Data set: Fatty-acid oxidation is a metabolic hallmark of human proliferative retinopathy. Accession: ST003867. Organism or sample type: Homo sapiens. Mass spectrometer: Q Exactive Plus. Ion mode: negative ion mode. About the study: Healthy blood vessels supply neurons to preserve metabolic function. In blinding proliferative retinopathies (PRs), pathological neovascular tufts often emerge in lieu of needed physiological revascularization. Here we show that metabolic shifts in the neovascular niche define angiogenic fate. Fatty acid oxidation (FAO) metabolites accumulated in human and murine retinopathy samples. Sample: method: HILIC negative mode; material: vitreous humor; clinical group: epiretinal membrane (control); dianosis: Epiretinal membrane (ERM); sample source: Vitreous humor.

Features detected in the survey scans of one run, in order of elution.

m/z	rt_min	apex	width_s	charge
97.066	1.08	3.0e5	11	-
253.108	1.08	2.0e5	8	-
87.045	1.08	1.7e5	11	-
100.934	1.09	1.3e6	2	-
266.161	1.09	6.7e5	8	-
205.160	1.09	3.3e5	96	-
192.070	1.09	3.0e5	11	-
195.051	1.09	2.9e5	25	-
338.245	1.09	2.3e5	8	-
153.056	1.09	2.0e5	9	-
153.092	1.09	1.7e5	9	-
511.329	1.09	2.5e5	7	1
167.072	1.09	1.7e5	10	-
333.192	1.09	1.5e5	6	-
201.077	1.09	5.1e5	10	1
211.084	1.09	4.8e5	10	-
367.265	1.09	4.0e5	8	-
301.130	1.09	2.6e5	5	-
331.140	1.09	2.2e5	9	-
373.187	1.09	1.9e5	9	-
127.001	1.10	8.2e5	30	-
261.138	1.10	5.5e5	10	-
271.119	1.10	5.2e5	10	-
155.072	1.10	5.1e5	11	-
217.003	1.10	5.1e5	12	-
287.114	1.10	4.4e5	8	-
194.053	1.10	4.2e5	14	-
253.075	1.10	3.0e5	53	-
273.134	1.10	2.6e5	8	-
199.171	1.10	2.1e5	16	-
317.124	1.10	1.7e5	2	-
389.182	1.10	1.6e5	4	-
247.170	1.10	1.7e6	10	1
130.944	1.10	7.9e5	22	-
275.141	1.10	3.0e5	10	-
345.156	1.10	2.9e5	8	1
227.168	1.10	2.9e5	7	-
143.071	1.10	2.0e5	8	-
289.130	1.10	1.6e5	10	-
405.250	1.11	1.8e5	3	-
288.157	1.11	1.6e5	9	-
241.108	1.11	3.0e5	10	-
225.152	1.11	2.1e5	9	-
129.019	1.12	4.7e5	2	-
159.066	1.12	2.1e5	8	-
112.052	1.13	1.5e6	1	-
87.009	1.14	4.7e5	18	-
233.103	1.14	2.0e5	7	-
83.014	1.14	1.8e5	2	-
146.025	1.15	1.5e5	7	-
129.019	1.15	9.3e5	2	-
115.004	1.16	3.5e5	3	-
231.088	1.16	1.5e5	8	-
89.024	1.16	1.9e6	9	-
100.934	1.16	1.4e6	2	-
83.014	1.16	2.3e5	1	-
217.108	1.16	4.7e5	8	-
162.056	1.16	3.1e5	8	-
71.014	1.16	2.6e5	5	-
175.061	1.16	2.5e5	10	-
151.059	1.17	2.8e5	3	-
227.202	1.18	1.5e5	3	-
123.012	1.18	1.8e6	2	-
232.979	1.18	3.0e5	16	-
116.072	1.18	2.5e5	32	-
274.060	1.18	2.4e5	14	-
178.087	1.18	1.8e5	29	-
212.092	1.18	1.7e5	2	-
265.148	1.18	1.6e5	4	-
146.966	1.19	2.9e5	30	-
83.014	1.19	2.8e5	2	-
149.001	1.19	2.1e5	7	-
213.075	1.19	4.9e5	2	-
71.014	1.19	3.4e5	1	-
155.002	1.20	5.4e5	73	-
115.004	1.20	5.8e5	3	-
181.010	1.20	1.8e5	4	-
211.073	1.21	2.0e5	5	-
208.935	1.21	1.5e5	10	-
151.059	1.22	5.4e5	2	-
71.014	1.22	5.0e5	2	-
137.036	1.22	1.8e5	17	-
142.999	1.22	1.7e5	4	-
197.068	1.23	4.4e5	9	1
100.934	1.23	1.7e6	2	-
115.004	1.23	7.7e5	3	-
148.040	1.23	2.6e5	8	-
133.051	1.23	1.9e5	8	-
212.057	1.23	1.7e5	6	-
127.004	1.24	1.6e5	7	-
453.157	1.24	5.0e5	6	1
78.967	1.24	1.5e5	2	-
117.001	1.24	1.5e5	14	-
110.993	1.24	4.3e5	7	-
148.989	1.24	2.0e5	16	-
113.055	1.25	7.4e5	5	-
249.038	1.25	3.3e5	65	-
267.054	1.25	2.0e5	9	-
141.001	1.25	1.8e5	3	-
173.009	1.26	6.0e5	10	-
125.036	1.26	3.2e5	24	-
206.039	1.26	2.4e5	5	-
494.302	1.26	1.7e5	1	-
119.017	1.27	1.3e6	13	1
101.024	1.27	1.0e6	4	-
247.041	1.27	8.3e5	67	-
130.064	1.27	8.2e5	5	-
115.004	1.27	7.5e5	1	-
111.009	1.27	7.2e5	10	1
71.014	1.27	5.2e5	2	-
178.044	1.27	1.5e5	6	-
99.009	1.27	1.1e6	11	-
109.996	1.27	6.8e5	8	-
128.055	1.27	5.9e5	6	-
83.014	1.27	3.8e5	5	-
261.057	1.27	3.3e5	16	-
117.019	1.27	2.2e5	9	-
130.058	1.27	1.5e5	5	-
233.046	1.28	2.7e5	17	-
241.012	1.28	1.5e5	3	-
190.992	1.28	1.5e5	2	-
71.014	1.28	6.8e5	1	-
121.051	1.28	5.4e5	2	-
175.036	1.28	3.7e5	8	-
112.047	1.28	1.8e5	3	-
133.014	1.28	1.6e5	6	-
194.940	1.28	1.6e5	3	-
207.059	1.28	1.5e5	5	-
113.055	1.29	9.6e5	2	-
135.066	1.29	4.6e5	11	-
142.999	1.29	2.0e5	4	-
101.024	1.30	1.4e6	2	-
115.004	1.30	5.9e5	3	-
141.001	1.30	2.4e5	2	-
78.967	1.30	2.0e5	4	-
91.985	1.30	1.9e5	7	-
128.055	1.30	5.9e5	3	-
267.108	1.30	5.9e5	13	-
113.055	1.31	9.4e5	1	1
110.000	1.31	2.1e5	9	-
109.996	1.31	7.5e5	2	-
213.075	1.31	5.0e5	3	-
95.980	1.31	3.1e5	14	-
283.051	1.32	1.7e5	3	-
176.976	1.32	1.5e5	10	-
161.046	1.32	9.6e5	12	-
83.014	1.32	4.5e5	4	-
175.036	1.32	3.3e5	9	-
132.996	1.32	2.3e5	11	-
173.046	1.32	1.6e5	10	-
100.934	1.33	1.9e6	5	-
75.009	1.33	9.1e5	9	-
109.996	1.33	8.6e5	2	-
71.014	1.33	6.5e5	3	-
77.970	1.33	2.6e5	12	-
233.030	1.33	1.6e5	10	-
207.087	1.33	1.1e6	13	-
193.072	1.34	4.6e5	14	-
115.921	1.34	2.8e5	17	-
163.007	1.34	2.5e5	5	-
96.977	1.34	2.2e5	11	-
141.001	1.34	2.0e5	3	-
130.023	1.34	1.9e5	9	-
221.085	1.34	1.9e5	11	-
121.051	1.34	9.1e5	4	-
130.944	1.34	7.0e5	20	-
78.967	1.34	1.8e5	3	-
163.054	1.34	1.6e5	4	-
83.014	1.35	3.2e5	3	-
239.023	1.35	1.7e5	7	-
115.040	1.35	3.0e5	16	-
221.067	1.35	2.9e5	10	-
166.080	1.35	1.9e5	10	-
207.051	1.35	1.6e5	5	-
175.036	1.36	2.9e5	5	-
101.934	1.36	2.5e5	16	-
198.966	1.36	2.2e5	27	-
113.049	1.37	3.7e5	8	-
163.007	1.37	3.3e5	3	-
175.036	1.37	3.2e5	6	-
113.055	1.37	1.3e6	6	-
253.093	1.37	3.3e5	15	-
202.072	1.37	2.5e5	12	-
145.051	1.37	1.9e5	15	-
308.074	1.37	1.8e5	8	-
71.014	1.38	8.5e5	4	-
281.055	1.38	5.0e5	11	-
119.035	1.38	4.0e5	7	-
84.009	1.38	2.3e5	16	-
124.012	1.38	1.6e5	9	-
227.067	1.38	1.6e5	8	-
305.099	1.38	1.5e5	3	-
112.048	1.39	2.1e5	6	-
163.054	1.39	1.9e5	7	-
165.065	1.39	3.2e5	17	-
178.051	1.39	1.5e5	2	-
163.007	1.39	3.2e5	2	-
163.067	1.39	2.0e5	15	-
100.934	1.40	1.4e6	3	-
141.001	1.40	2.1e5	5	-
